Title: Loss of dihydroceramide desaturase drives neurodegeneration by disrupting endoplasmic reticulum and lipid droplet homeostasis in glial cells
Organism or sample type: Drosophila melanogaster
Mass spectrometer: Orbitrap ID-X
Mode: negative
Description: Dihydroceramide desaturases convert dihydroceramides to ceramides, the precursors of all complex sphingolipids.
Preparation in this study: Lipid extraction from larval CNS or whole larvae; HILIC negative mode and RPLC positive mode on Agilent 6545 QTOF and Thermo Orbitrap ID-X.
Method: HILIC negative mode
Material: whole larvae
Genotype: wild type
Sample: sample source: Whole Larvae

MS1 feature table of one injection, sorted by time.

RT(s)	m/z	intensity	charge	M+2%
797	91.030	4.5e4	-	-
797	116.072	2.1e4	-	-
797	96.960	1.3e4	-	-
797	94.981	1.7e5	-	-
797	128.035	9.3e4	-	-
797	114.056	5.1e4	-	-
799	119.025	2.7e4	-	-
800	178.051	8.8e4	1	-
800	113.036	2.7e4	-	-
800	121.041	2.3e4	-	-
800	112.986	1.6e4	-	-
800	148.040	1.6e4	-	-
801	135.045	4.7e4	-	-
801	103.040	4.2e4	-	-
801	119.025	2.8e4	-	-
803	82.030	2.5e4	-	-
803	121.041	2.3e4	-	-
804	156.946	2.0e5	-	-
804	112.052	4.2e4	-	-
804	94.981	1.7e5	-	-
806	119.025	3.1e4	-	-
807	141.021	3.4e4	-	-
808	94.993	2.8e4	-	-
808	116.072	1.9e4	-	-
809	156.946	2.0e5	-	-
809	92.025	2.1e4	-	-
810	135.045	4.3e4	-	-
810	74.025	3.4e4	-	-
811	94.981	1.7e5	-	-
811	91.030	4.3e4	-	-
811	157.052	1.8e4	-	-
813	103.040	3.6e4	-	-
813	94.993	2.8e4	-	-
813	94.981	1.6e5	-	-
814	196.939	3.9e4	-	-
814	101.024	2.0e4	-	-
814	178.051	8.6e4	-	-
814	119.025	3.1e4	-	-
814	159.031	1.7e4	-	-
816	91.030	4.4e4	-	-
818	178.051	8.7e4	-	-
818	135.045	4.3e4	-	-
818	196.939	3.7e4	-	-
818	121.041	2.2e4	-	-
820	94.993	3.2e4	-	-
820	119.025	3.0e4	-	-
820	91.030	4.4e4	-	-
820	82.030	2.8e4	-	-
820	116.072	2.1e4	-	-
821	91.022	1.4e5	-	-
821	112.052	4.1e4	-	-
821	119.025	3.0e4	-	-
823	82.030	2.4e4	-	-
825	178.051	9.2e4	-	-
825	94.993	3.0e4	-	-
825	121.041	2.2e4	-	-
825	124.040	1.5e4	-	-
825	91.030	4.4e4	-	-
825	113.036	2.6e4	-	-
826	196.939	3.9e4	-	-
827	88.040	9.7e4	1	-
829	88.040	1.0e5	1	-
829	178.051	9.0e4	-	-
829	119.025	2.9e4	-	-
829	90.971	1.4e4	-	-
829	94.981	1.8e5	-	-
829	91.030	4.6e4	-	-
829	82.030	2.9e4	-	-
829	113.036	2.6e4	-	-
831	121.041	2.5e4	-	-
831	116.035	1.3e4	-	-
832	91.030	4.4e4	-	-
832	90.971	1.6e4	-	-
834	141.021	3.1e4	-	-
834	128.035	9.8e4	-	-
834	196.939	3.9e4	-	-
834	96.960	1.3e4	-	-
835	103.040	4.1e4	-	-
835	113.036	2.7e4	-	-
836	94.981	1.7e5	-	-
836	112.052	4.2e4	-	-
836	116.072	2.3e4	-	-
837	96.960	1.3e4	-	-
838	103.040	4.5e4	-	-
838	98.025	3.8e4	-	-
839	178.051	8.9e4	-	-
839	112.052	4.2e4	-	-
841	113.036	2.6e4	-	-
841	112.986	1.8e4	-	-
841	157.052	1.6e4	-	-
841	128.035	9.5e4	-	-
841	196.939	3.6e4	-	-
841	119.025	2.8e4	-	-
842	141.021	2.6e4	-	-
843	113.036	2.6e4	-	-
843	157.052	1.5e4	-	-
844	119.025	2.6e4	-	-
844	134.047	1.8e4	-	-
845	135.045	4.7e4	-	-
848	94.981	1.7e5	-	-
848	178.051	8.0e4	-	-
849	94.981	1.6e5	-	-
850	98.025	4.2e4	-	-
850	157.052	1.4e4	-	-
851	94.981	1.7e5	-	-
851	178.051	8.7e4	-	-
851	112.052	4.1e4	-	-
851	196.939	3.4e4	-	-
852	103.040	4.1e4	-	-
854	88.040	9.3e4	1	-
854	112.052	4.0e4	-	-
854	113.036	2.5e4	1	3
855	94.981	1.7e5	-	-
855	98.025	4.7e4	-	-
855	121.041	2.4e4	-	-
856	91.022	1.4e5	-	-
856	113.036	2.6e4	-	-
856	116.072	2.1e4	-	-
857	112.052	3.9e4	-	-
857	178.051	8.6e4	-	-
857	119.025	2.6e4	-	-
858	128.035	9.3e4	-	-
858	135.045	4.8e4	-	-
859	121.041	2.3e4	-	-
859	141.021	2.0e4	-	-
859	94.981	1.7e5	-	-
860	134.047	1.7e4	-	-
861	94.981	1.6e5	-	-
861	91.022	1.4e5	-	-
861	88.040	9.4e4	1	-
861	178.051	8.6e4	-	-
861	135.045	4.7e4	-	-
861	121.041	2.5e4	-	-
862	112.986	1.8e4	-	-
862	94.981	1.7e5	-	-
863	74.025	3.6e4	-	-
864	91.022	1.4e5	1	-
864	112.052	4.1e4	-	-
864	157.052	1.6e4	-	-
866	94.981	1.7e5	-	-
866	87.009	1.6e4	-	-
866	121.041	2.1e4	-	-
868	119.025	2.9e4	-	-
869	178.051	8.7e4	-	-
869	103.040	4.1e4	-	-
869	156.946	2.0e5	-	-
870	89.024	6.5e4	-	-
870	141.021	2.4e4	-	-
871	74.025	3.7e4	-	-
872	135.045	4.9e4	-	-
872	157.052	1.7e4	-	-
874	94.981	1.6e5	-	-
874	91.030	4.2e4	-	-
874	119.025	3.2e4	-	-
874	156.946	2.0e5	-	-
874	91.022	1.4e5	-	-
874	178.051	8.4e4	-	-
876	91.022	1.4e5	-	-
876	113.036	2.6e4	-	-
876	112.986	1.8e4	-	-
876	94.981	1.6e5	-	-
876	112.052	4.1e4	-	-
877	114.056	4.3e4	-	-
880	119.025	3.1e4	-	-
880	196.939	3.1e4	-	-
881	94.981	1.5e5	-	-
883	156.946	1.9e5	-	-
883	94.981	1.6e5	-	-
883	91.030	4.4e4	-	-
883	113.036	2.6e4	-	-
883	94.013	1.3e4	-	-
883	178.051	8.2e4	-	-
883	141.021	3.3e4	-	-
884	112.052	3.9e4	-	-
885	88.040	8.4e4	-	-
885	98.025	4.3e4	-	-
886	92.025	1.9e4	-	-
888	135.045	4.6e4	-	-
888	91.030	4.4e4	-	-
889	178.051	8.6e4	-	-
890	157.052	1.8e4	-	-
890	103.040	3.8e4	-	-
892	135.045	4.6e4	-	-
892	91.030	4.5e4	-	-
892	119.025	3.2e4	-	-
892	121.041	2.4e4	-	-
892	94.981	1.7e5	-	-
892	82.030	3.0e4	-	-
892	113.036	2.7e4	-	-
892	92.025	2.1e4	1	-
895	112.052	3.9e4	-	-
897	91.022	1.5e5	-	-
899	94.981	1.6e5	-	-
899	135.045	4.8e4	-	-
900	178.051	8.2e4	-	-
900	88.040	8.5e4	-	-
900	112.052	3.8e4	-	-
900	134.047	1.9e4	-	-
901	91.022	1.5e5	1	1
901	113.036	2.6e4	-	-
903	91.030	4.4e4	-	-
904	103.040	4.2e4	-	-
904	119.025	2.9e4	-	-
906	94.981	1.5e5	-	-
906	121.041	2.2e4	-	-
907	157.052	1.8e4	-	-
908	128.035	9.0e4	-	-
908	135.045	4.6e4	-	-
909	114.936	1.3e4	-	-
909	98.025	4.3e4	-	-
910	119.025	3.1e4	-	-
911	178.051	8.4e4	-	-
911	112.052	3.9e4	-	-
911	196.939	2.5e4	-	-
911	112.986	1.8e4	-	-
911	90.971	1.6e4	-	-
913	94.981	1.6e5	-	-
913	91.030	4.4e4	-	-
913	82.030	3.0e4	-	-
914	119.025	3.0e4	-	-
914	121.041	2.3e4	-	-
915	94.981	1.6e5	-	-
917	135.045	4.5e4	-	-
917	113.036	2.6e4	-	-
918	156.946	1.9e5	-	-
918	94.981	1.6e5	-	-
918	103.040	4.5e4	-	-
920	94.981	1.5e5	-	-
921	91.022	1.4e5	-	-
922	156.946	1.8e5	-	-
924	82.030	2.7e4	-	-
924	121.041	2.2e4	-	-
924	112.986	1.9e4	-	-
925	156.946	1.8e5	-	-
925	113.036	2.6e4	-	-
925	135.045	4.4e4	-	-
926	113.036	2.5e4	-	-
929	103.040	4.1e4	-	-
929	82.030	2.5e4	-	-
930	156.946	1.8e5	-	-
930	94.981	1.6e5	-	-
930	91.030	4.6e4	-	-
930	135.045	4.3e4	-	-
930	103.040	4.3e4	-	-
932	91.022	1.4e5	-	-
934	91.022	1.4e5	-	-
934	113.036	2.5e4	-	-
935	156.946	1.8e5	-	-
935	178.051	8.0e4	-	-
935	112.052	3.8e4	-	-
935	91.030	4.6e4	-	-
935	119.025	3.1e4	-	-
935	105.936	1.3e4	-	-
937	135.045	4.4e4	-	-
937	134.047	1.8e4	-	-
937	94.981	1.6e5	-	-
938	121.041	2.2e4	-	-
939	83.025	5.1e4	-	-
939	112.052	3.6e4	-	-
939	135.045	4.3e4	-	-
940	112.052	4.0e4	-	-
940	157.052	1.8e4	-	-
940	90.971	1.7e4	-	-
942	101.024	2.4e4	-	-
942	133.014	1.4e4	-	-
942	191.020	1.3e4	-	-
943	119.025	3.5e4	-	-
943	113.036	2.6e4	-	-
943	116.072	1.8e4	-	-
944	94.981	1.6e5	-	-
944	112.052	3.7e4	-	-
946	91.030	4.9e4	-	-
946	82.030	3.1e4	-	-
947	103.040	4.1e4	-	-
947	157.052	1.9e4	-	-
949	94.981	1.6e5	-	-
949	91.022	1.4e5	-	-
949	121.041	2.2e4	-	-
951	156.946	1.6e5	-	-
951	88.041	8.2e4	-	-
951	90.010	4.1e4	-	-
951	114.936	1.4e4	-	-
952	135.045	4.4e4	-	-
952	105.936	1.3e4	-	-
953	91.022	1.5e5	-	-
954	156.946	1.6e5	-	-
954	112.052	3.9e4	-	-
954	132.020	1.5e4	-	-
956	178.051	7.4e4	-	-
956	113.036	2.5e4	-	-
957	94.981	1.7e5	-	-
958	91.030	4.8e4	-	-
958	92.025	2.2e4	-	-
958	119.025	3.7e4	-	-
958	82.030	3.2e4	-	-
